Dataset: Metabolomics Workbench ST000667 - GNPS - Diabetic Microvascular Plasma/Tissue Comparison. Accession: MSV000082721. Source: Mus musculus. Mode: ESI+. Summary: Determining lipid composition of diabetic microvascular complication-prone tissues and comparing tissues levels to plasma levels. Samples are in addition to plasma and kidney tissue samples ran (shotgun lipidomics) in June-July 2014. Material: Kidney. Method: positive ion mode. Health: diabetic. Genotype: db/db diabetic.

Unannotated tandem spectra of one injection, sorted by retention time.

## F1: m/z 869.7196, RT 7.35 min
strong (>30%): 811.6639
medium (5-30%): 869.7167 184.0737

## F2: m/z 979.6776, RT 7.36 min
strong (>30%): 785.6459
medium (5-30%): 979.6725 184.0729

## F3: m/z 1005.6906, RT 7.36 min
strong (>30%): 811.6642
medium (5-30%): 1005.6932 184.0734

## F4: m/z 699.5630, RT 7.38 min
strong (>30%): 699.5656 550.6318
medium (5-30%): 579.5308 59.0635
weak (<5%): 639.4355 601.5045

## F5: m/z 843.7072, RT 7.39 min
strong (>30%): 785.6479
medium (5-30%): 184.0733

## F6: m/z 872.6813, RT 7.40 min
strong (>30%): 814.6290
medium (5-30%): 872.6822 184.0741

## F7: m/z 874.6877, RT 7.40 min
strong (>30%): 816.6360
medium (5-30%): 874.6845 815.6329 184.0736

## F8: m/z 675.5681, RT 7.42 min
strong (>30%): 675.5633
medium (5-30%): 59.0630
weak (<5%): 59.1105

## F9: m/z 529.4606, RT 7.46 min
strong (>30%): 529.4613
medium (5-30%): 235.1644 203.1053 159.1226 133.0857

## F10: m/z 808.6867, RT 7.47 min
strong (>30%): 808.6772 750.6254
medium (5-30%): 749.6226 185.0761 184.0726
weak (<5%): 749.5563 667.5579 653.5540 653.5312 625.5816 623.5071 186.0785

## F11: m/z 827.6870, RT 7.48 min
strong (>30%): 768.5825 644.5898
medium (5-30%): 198.0884
weak (<5%): 184.0717

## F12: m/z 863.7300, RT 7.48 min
strong (>30%): 805.6748
medium (5-30%): 863.7263 184.0734
weak (<5%): 804.6545 804.5604

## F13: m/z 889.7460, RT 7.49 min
strong (>30%): 831.6885
medium (5-30%): 889.7401 184.0729

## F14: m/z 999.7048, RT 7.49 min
strong (>30%): 805.6706
medium (5-30%): 999.6963 804.6703 184.0718

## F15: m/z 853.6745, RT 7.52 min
strong (>30%): 853.6693
medium (5-30%): 794.5951 670.6115
weak (<5%): 850.9359 793.5212 771.6163 184.0711

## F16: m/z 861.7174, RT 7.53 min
strong (>30%): 803.6353
medium (5-30%): 802.6345 682.6292 184.0733
weak (<5%): 844.6942 664.6230 195.0380

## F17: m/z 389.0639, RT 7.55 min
strong (>30%): 195.0365 116.9681
medium (5-30%): 371.0532
weak (<5%): 389.0683 134.9803

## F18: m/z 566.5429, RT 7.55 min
strong (>30%): 548.5453 264.2653
medium (5-30%): 530.5507 493.3782 195.0335

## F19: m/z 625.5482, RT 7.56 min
strong (>30%): 625.5455 59.0632
medium (5-30%): 237.0808

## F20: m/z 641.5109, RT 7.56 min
strong (>30%): 641.5079
medium (5-30%): 565.0784 385.2742 371.0513 313.2719 311.2329 195.0337
weak (<5%): 623.5146 583.0905 429.1128 389.0798 293.2369 293.2232 269.2216 253.0879 215.1828 201.1520 131.0882 59.0627

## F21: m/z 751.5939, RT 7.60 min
strong (>30%): 751.5991
medium (5-30%): 691.4847 631.4715 59.0638
weak (<5%): 319.1900 185.0865 185.0712 184.0694

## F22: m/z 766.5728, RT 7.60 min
strong (>30%): 766.5637
medium (5-30%): 625.5263 406.3072 361.2735
weak (<5%): 764.0941 749.5281 707.5016 662.4750 651.5302 577.5264 575.4990 484.2727 480.3404 389.3008 378.2875 330.2812 321.3144 308.3416 269.2264 203.1792 184.0732 100.1129

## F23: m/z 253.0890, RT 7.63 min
strong (>30%): 195.0369 116.9686 59.0631
medium (5-30%): 253.0892 134.9771 114.9513

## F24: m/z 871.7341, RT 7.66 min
strong (>30%): 813.6811
medium (5-30%): 871.7335 184.0740

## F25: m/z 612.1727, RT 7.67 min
strong (>30%): 612.1796 576.5074
medium (5-30%): 594.5323 357.0706 356.0769 355.0667 338.2729 337.2734 314.2796 313.2755 264.2377
weak (<5%): 417.0415 281.0497 267.0006

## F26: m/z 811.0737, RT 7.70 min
strong (>30%): 751.5779 627.5854
medium (5-30%): 750.5773 626.5814

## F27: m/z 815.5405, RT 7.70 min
strong (>30%): 184.0745
medium (5-30%): 186.0787 185.0768
weak (<5%): 797.6830 125.0005

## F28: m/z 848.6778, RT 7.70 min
strong (>30%): 790.6307
medium (5-30%): 789.6735 707.6000 184.0740
weak (<5%): 663.6254

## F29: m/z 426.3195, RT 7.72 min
strong (>30%): 426.3220
medium (5-30%): 417.3155 264.2693 240.0303 162.9508
weak (<5%): 318.2380 184.0762 180.9645 118.9193 97.8648

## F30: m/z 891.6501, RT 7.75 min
strong (>30%): 891.6537 809.6456
medium (5-30%): 833.5781 750.5654 626.5809
weak (<5%): 262.0518 184.0716

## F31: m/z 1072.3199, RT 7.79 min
strong (>30%): 1037.2828 1037.2424 503.1010 445.1230 429.0884 371.1024 355.0696 341.0188
medium (5-30%): 1011.6371 835.6942 813.6626 519.1330 446.1151 415.0367 297.0858 281.0506 147.0705
weak (<5%): 1021.2480 836.6503 593.1476 445.1475 371.3867 359.0291 299.0614

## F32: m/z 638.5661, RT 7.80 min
strong (>30%): 603.5248
medium (5-30%): 638.5598 621.5300 602.5298 363.2881 340.2918 338.2829 315.2794
weak (<5%): 620.5984 620.5324 590.5966 365.2946 364.2932 341.2950 339.2824 337.2697 314.2812 313.2693

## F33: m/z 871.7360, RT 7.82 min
strong (>30%): 813.6803
medium (5-30%): 871.7340 184.0741

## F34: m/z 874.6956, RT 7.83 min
strong (>30%): 816.6870
medium (5-30%): 815.6860 184.0732
weak (<5%): 185.0765

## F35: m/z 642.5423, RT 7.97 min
strong (>30%): 642.5376 385.2739
medium (5-30%): 625.5226 293.2266 195.0376 173.1304
weak (<5%): 566.0742 311.2318 240.2685 143.0909

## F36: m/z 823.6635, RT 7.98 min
strong (>30%): 823.6611
medium (5-30%): 764.5887 640.5959

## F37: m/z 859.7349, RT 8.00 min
strong (>30%): 801.6792
medium (5-30%): 859.7234 184.0728

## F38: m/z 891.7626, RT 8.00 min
strong (>30%): 833.7025
medium (5-30%): 891.7549 184.0738

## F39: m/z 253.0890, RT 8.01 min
strong (>30%): 195.0361 116.9685 59.0633
medium (5-30%): 253.0896 134.9792
weak (<5%): 114.9522

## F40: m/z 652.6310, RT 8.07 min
strong (>30%): 652.6334
medium (5-30%): 634.6165 575.5102 381.2979 379.2831 355.2859 59.0621
weak (<5%): 650.4796 649.5172 635.3678 617.5666 617.5228 616.6025 594.5669 576.5797 576.5574 575.4835 547.4911 547.4744 547.4628 547.4404 409.3342 407.3151 407.3051 363.2897 353.2642 337.2726 328.3004 313.2670 300.2884 282.2795 264.2656 263.2412 252.2721 67.0597
